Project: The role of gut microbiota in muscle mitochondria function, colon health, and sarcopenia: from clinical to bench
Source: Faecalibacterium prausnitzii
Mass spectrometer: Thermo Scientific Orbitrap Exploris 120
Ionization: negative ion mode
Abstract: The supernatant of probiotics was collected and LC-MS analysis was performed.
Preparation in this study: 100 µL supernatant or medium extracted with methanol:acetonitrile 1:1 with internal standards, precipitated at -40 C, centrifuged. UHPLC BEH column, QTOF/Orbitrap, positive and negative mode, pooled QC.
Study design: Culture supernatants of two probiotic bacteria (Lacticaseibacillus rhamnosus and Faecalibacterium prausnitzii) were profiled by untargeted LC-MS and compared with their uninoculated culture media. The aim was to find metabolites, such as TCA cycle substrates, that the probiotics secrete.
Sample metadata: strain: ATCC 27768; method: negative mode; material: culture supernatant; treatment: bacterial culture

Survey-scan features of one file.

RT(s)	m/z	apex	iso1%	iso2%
101	904.7	1.1e5	-	-
101	1131.5	1.1e5	-	-
101	160.0	7.3e5	-	-
101	838.7	3.9e5	35	-
101	1052.0	3.7e5	-	-
101	323.1	3.4e5	-	-
101	840.0	3.0e5	-	-
101	1016.7	2.8e5	-	-
101	982.7	2.8e5	-	-
101	835.3	2.4e5	-	-
101	1050.7	2.2e5	-	-
101	802.0	1.9e5	-	-
101	977.4	1.8e5	-	-
101	930.3	1.8e5	-	-
101	904.3	1.7e5	-	-
101	497.7	1.6e5	-	-
101	1019.3	1.5e5	-	-
101	1049.4	1.5e5	74	-
101	928.3	1.3e5	-	-
101	946.7	1.3e5	-	-
101	624.0	1.2e5	-	-
102	836.7	4.4e5	42	-
102	836.0	4.1e5	-	-
102	943.5	3.7e5	-	-
102	839.3	3.3e5	-	-
102	785.0	3.1e5	29	-
102	783.0	3.0e5	51	-
102	874.0	2.9e5	30	-
102	693.3	2.2e5	-	-
102	838.5	2.1e5	64	-
102	1053.4	2.0e5	-	-
102	931.8	1.9e5	62	-
102	1054.0	1.9e5	39	-
102	1033.0	1.8e5	-	-
102	834.7	1.7e5	56	-
102	499.7	1.7e5	-	-
102	945.3	1.6e5	-	-
102	1079.0	1.5e5	-	-
102	1077.5	1.5e5	-	-
102	877.7	1.5e5	-	-
102	787.0	1.4e5	-	-
102	1034.3	1.4e5	-	-
102	553.3	1.4e5	-	-
102	1035.7	1.4e5	-	-
102	768.0	1.3e5	-	-
102	903.3	1.2e5	-	-
103	695.3	3.4e5	-	-
103	943.0	3.3e5	-	-
103	873.3	3.2e5	-	-
103	696.0	3.1e5	-	-
103	872.0	3.0e5	-	-
103	1014.0	2.9e5	-	-
103	942.5	2.6e5	-	-
103	891.5	2.5e5	-	-
103	1106.5	2.5e5	-	-
103	874.7	2.4e5	-	-
103	840.7	2.3e5	-	-
103	890.5	2.1e5	-	-
103	925.7	1.6e5	-	-
103	920.0	1.6e5	-	-
103	1104.5	1.5e5	-	-
103	842.0	1.4e5	-	-
103	1031.7	1.2e5	-	-
103	128.0	1.8e6	-	-
103	283.2	9.1e5	-	-
103	102.0	5.5e5	-	-
103	981.3	5.0e5	-	-
103	1017.4	3.4e5	-	-
103	730.0	2.5e5	63	-
103	255.1	2.4e5	-	-
103	875.3	2.2e5	-	-
103	429.2	1.8e5	-	-
103	786.3	1.3e5	-	-
103	516.0	1.3e5	-	-
104	247.0	2.5e6	22	-
104	324.1	2.1e6	-	-
104	291.1	1.9e6	25	-
104	295.1	1.9e6	16	22
104	166.0	1.8e6	-	-
104	152.0	1.8e6	-	-
104	201.1	1.7e6	-	-
104	213.1	1.5e6	-	-
104	164.1	1.4e6	-	-
104	117.0	1.4e6	-	-
104	301.2	1.3e6	-	-
104	307.1	1.2e6	-	-
104	276.1	9.9e5	-	-
104	182.0	9.4e5	-	-
104	200.1	9.3e5	-	-
104	143.0	8.6e5	-	-
104	176.0	7.9e5	-	-
104	148.0	7.8e5	-	-
104	294.1	7.8e5	-	-
104	281.1	7.8e5	-	-
104	333.1	5.9e5	-	-
104	469.3	5.9e5	-	-
104	317.1	5.6e5	-	-
104	299.2	5.2e5	-	-
104	214.1	4.5e5	-	-
104	125.0	4.3e5	-	-
104	126.1	4.2e5	-	-
104	187.1	4.1e5	-	-
104	365.2	3.7e5	-	-
104	239.1	3.7e5	-	-
104	368.2	3.6e5	-	-
104	150.1	3.5e5	-	-
104	402.2	3.5e5	-	-
104	491.3	3.2e5	-	-
104	253.1	3.1e5	-	-
104	451.3	3.0e5	-	-
104	340.1	2.9e5	-	-
104	437.3	2.9e5	-	-
104	169.0	2.7e5	-	-
104	373.2	2.1e5	-	-
104	410.2	1.7e5	-	-
104	446.1	1.3e5	-	-
105	283.1	2.7e6	15	-
105	260.1	2.3e6	-	-
105	230.1	1.5e6	-	-
105	275.1	1.4e6	-	-
105	196.1	1.2e6	-	-
105	232.1	1.2e6	-	-
105	341.1	1.1e6	-	-
105	99.0	1.1e6	-	-
105	137.0	1.0e6	-	-
105	458.1	9.5e5	-	-
105	455.3	8.7e5	29	-
105	154.0	7.9e5	-	-
105	191.0	7.9e5	-	-
105	245.1	7.7e5	-	-
105	108.9	5.7e5	-	-
105	173.0	5.6e5	-	-
105	356.2	5.1e5	35	-
105	331.2	4.9e5	-	-
105	219.1	4.7e5	-	-
105	343.1	4.4e5	-	-
105	153.0	4.1e5	-	-
105	392.2	3.4e5	-	-
105	165.1	3.2e5	-	-
105	110.9	3.0e5	-	-
105	320.1	2.9e5	-	-
105	110.0	2.9e5	-	-
105	170.1	2.9e5	-	-
105	335.1	2.3e5	-	-
105	361.2	2.1e5	-	-
105	81.0	2.1e5	-	-
105	306.1	2.1e5	-	-
105	268.1	2.0e5	-	-
105	349.2	2.0e5	-	-
105	124.0	1.6e5	-	-
105	384.1	1.6e5	-	-
105	382.2	1.5e5	-	-
105	122.0	1.4e5	-	-
105	138.0	1.8e6	-	-
105	431.1	7.2e5	26	-
105	321.1	7.0e5	-	-
105	602.4	4.5e5	-	-
105	393.1	4.2e5	-	-
105	121.0	3.8e5	-	-
105	332.2	3.4e5	-	-
105	433.1	3.2e5	-	-
105	374.2	3.1e5	-	-
105	280.0	2.6e5	-	-
105	123.0	2.2e5	-	-
105	348.1	1.5e5	-	-
106	363.1	5.3e5	-	-
106	386.2	4.9e5	-	-
106	395.1	3.8e5	-	-
106	537.2	3.4e5	-	-
106	400.1	1.4e5	-	-
106	377.1	1.3e5	-	-
107	199.1	2.5e6	-	-
107	378.2	1.5e6	24	-
107	293.1	1.2e6	-	-
107	360.2	1.0e6	-	-
107	501.3	6.4e5	-	-
107	209.0	5.7e5	-	-
107	460.1	5.6e5	-	-
107	380.2	5.1e5	-	-
107	396.2	4.0e5	-	-
107	259.1	3.8e5	-	-
107	619.3	3.3e5	-	-
107	156.1	3.3e5	-	-
107	298.2	3.1e5	-	-
107	342.2	2.3e6	18	-
107	246.1	1.6e6	-	-
107	172.1	1.0e6	-	-
107	212.0	8.5e5	-	-
107	140.0	8.1e5	-	-
107	175.0	6.7e5	-	-
107	419.2	6.0e5	27	-
107	353.1	3.4e5	-	-
107	534.2	2.4e5	-	-
107	315.1	1.8e5	-	-
107	91.0	1.4e5	-	-
108	145.1	1.0e6	-	-
108	255.2	7.1e5	-	-
108	457.2	6.8e5	-	-
108	208.1	5.2e5	-	-
108	585.2	3.5e5	-	-
108	404.2	1.8e5	-	-
109	144.0	1.0e6	-	-
109	348.2	8.0e5	-	-
109	195.1	7.3e5	-	-
109	384.2	4.1e5	-	-
109	308.0	3.0e5	-	-
109	80.0	2.4e5	-	-
109	247.0	1.8e6	-	-
109	167.0	1.6e6	-	-
109	100.0	1.1e6	-	-
109	135.9	2.2e5	-	-
109	480.1	2.0e5	-	-
109	449.2	1.3e5	-	-
110	187.1	2.1e6	-	-
110	615.2	1.5e6	41	-
110	460.1	1.3e6	22	-
110	227.1	6.7e5	-	-
110	467.3	5.2e5	-	-
110	430.2	4.4e5	-	-
110	483.2	3.2e5	-	-
110	637.2	3.0e5	-	-
110	210.1	2.8e5	-	-
110	325.1	2.6e5	-	-
110	530.3	1.4e5	-	-
111	250.0	2.7e6	-	-
111	407.1	2.2e6	11	9
111	289.1	2.1e6	-	-
111	338.1	1.7e6	-	-
111	346.2	1.7e6	15	-
111	337.1	1.6e6	-	-
111	182.0	1.6e6	-	-
111	197.0	1.6e6	-	-
111	244.1	1.5e6	-	-
111	443.2	1.0e6	26	-
111	130.1	9.2e5	-	-
111	105.0	9.1e5	-	-
111	163.0	6.4e5	-	-
111	280.1	6.3e5	-	-
111	213.1	4.4e5	-	-
111	441.3	4.3e5	-	-
111	550.2	3.5e5	-	-
111	138.1	3.3e5	-	-
111	108.0	3.1e5	-	-
111	266.0	2.9e5	-	-
111	376.2	2.6e5	-	-
111	684.3	2.3e5	-	-
111	502.3	1.9e5	-	-
111	535.3	1.8e5	-	-
111	96.0	1.7e5	-	-
111	453.1	1.7e5	-	-
111	256.2	1.6e5	-	-
111	441.2	2.2e6	25	-
111	492.2	2.2e6	25	-
111	454.2	1.3e6	27	-
111	476.2	1.1e6	-	-
111	389.2	9.9e5	-	-
111	319.1	8.2e5	-	-
111	561.3	8.0e5	-	-
111	523.3	6.6e5	-	-
111	73.0	4.6e5	-	-
111	297.1	4.3e5	-	-
111	308.1	3.6e5	-	-
111	567.3	2.6e5	-	-
111	447.2	1.6e5	-	-
112	225.1	9.8e5	-	-
112	302.1	6.7e5	-	-
112	650.3	5.1e5	-	-
112	368.2	3.3e5	-	-
112	375.2	3.2e5	-	-
112	509.2	3.0e5	-	-
112	531.2	2.0e5	-	-
113	131.0	2.5e6	-	-
113	71.0	2.3e6	-	-
113	155.0	2.0e6	-	-
113	292.1	1.8e6	-	-
113	278.1	1.5e6	-	-
113	119.0	1.0e6	-	-
113	143.0	1.0e6	-	-
113	496.2	6.7e5	-	-
113	149.0	4.7e5	-	-
113	472.2	3.2e5	-	-
113	222.1	3.0e5	-	-
113	83.0	3.0e5	-	-
113	485.2	2.5e5	-	-
113	359.1	1.8e5	-	-
113	101.0	2.6e6	7	-
113	301.1	1.1e6	-	-
113	248.1	9.0e5	-	-
113	363.1	8.1e5	-	-
113	282.1	6.7e5	-	-
113	249.1	6.2e5	-	-
113	366.1	5.5e5	-	-
113	603.2	4.3e5	-	-
113	139.1	4.3e5	-	-
113	450.1	2.8e5	-	-
113	568.3	2.8e5	-	-
113	705.4	2.6e5	-	-
113	494.1	2.5e5	-	-
113	520.2	2.0e5	-	-
113	660.3	1.4e5	-	-
113	405.2	1.2e5	-	-
114	426.2	2.2e6	21	-
114	367.1	1.9e6	-	-
114	374.2	1.8e6	-	-
114	334.1	1.6e6	-	-
114	226.1	1.3e6	-	-
114	777.4	1.3e6	38	-
114	467.3	1.0e6	26	-
114	205.1	8.5e5	-	-
114	411.1	6.6e5	-	-
114	178.0	6.1e5	-	-
114	356.1	5.6e5	-	-
114	446.1	5.6e5	-	-
114	413.1	4.4e5	-	-
114	409.2	4.2e5	-	-
114	503.3	4.2e5	30	-
114	620.3	3.4e5	-	-
114	618.3	3.1e5	-	-
114	451.2	2.6e5	-	-
114	456.2	1.9e5	-	-
114	397.1	1.9e5	-	-
114	382.2	1.6e5	-	-
114	284.3	1.6e5	-	-
114	352.2	1.7e6	18	-
114	246.1	1.6e6	-	-
114	277.1	1.3e6	-	-
114	260.1	1.1e6	-	-
114	378.2	9.3e5	-	-
114	357.1	6.0e5	-	-
114	505.2	4.5e5	-	-
114	224.1	3.1e5	-	-
114	566.2	3.0e5	-	-
114	495.2	2.6e5	-	-
114	320.2	2.6e5	-	-
114	635.3	1.8e5	-	-
114	473.3	1.7e5	-	-
114	634.3	1.3e5	-	-
115	185.1	1.6e6	-	-
115	279.1	1.6e6	-	-
115	290.1	1.1e6	-	-
115	471.3	5.3e5	-	-
115	492.3	4.6e5	34	-
115	254.1	3.7e5	-	-
115	306.1	3.5e5	-	-
115	109.0	3.2e5	-	-
115	364.2	3.1e5	-	-
115	281.2	1.9e5	-	-
115	322.2	1.5e5	-	-
115	351.1	1.3e5	-	-
115	556.3	1.2e5	-	-
116	339.1	1.4e6	-	-
116	256.1	1.1e6	-	-
116	228.0	9.0e5	-	-
116	296.1	8.2e5	-	-
116	507.2	6.1e5	-	-
116	365.1	3.6e5	-	-
116	235.0	2.9e5	-	-
116	92.9	2.7e5	-	-
116	240.1	2.3e5	-	-
116	519.2	1.9e5	-	-
116	132.0	1.8e5	-	-
116	281.2	1.5e5	-	-
116	333.1	1.3e5	-	-
116	406.2	1.5e6	19	-
116	271.1	1.1e6	24	-
116	669.4	9.2e5	-	-
116	514.2	7.4e5	38	18
116	547.2	6.9e5	28	-
116	682.3	6.1e5	-	-
116	442.1	5.9e5	-	-
116	97.0	3.4e5	-	-
116	655.3	3.2e5	-	-
116	667.4	3.0e5	-	-
116	640.3	1.6e5	-	-
116	387.1	1.5e5	-	-
116	729.4	1.5e5	-	-
116	636.3	1.4e5	-	-
117	392.2	2.7e6	21	-
117	184.1	1.8e6	-	-
117	319.1	8.4e5	-	-
117	709.4	7.7e5	46	-
117	330.1	6.7e5	-	-
117	532.3	4.9e5	-	-
117	109.0	4.1e5	-	-
117	412.2	3.9e5	-	-
117	518.2	1.8e5	-	-
117	345.1	1.5e5	-	-
118	142.1	1.8e6	-	-
118	417.2	6.9e5	-	-
118	370.1	6.7e5	-	-
118	286.2	4.9e5	-	-
118	387.2	4.6e5	-	-
118	523.2	3.1e5	-	-
118	657.4	2.5e5	-	-
118	362.2	2.5e5	-	-
118	510.2	2.1e5	-	-
118	386.2	1.8e5	-	-
118	118.0	1.5e5	-	-
118	107.0	1.2e5	-	-
118	314.2	1.9e6	19	-
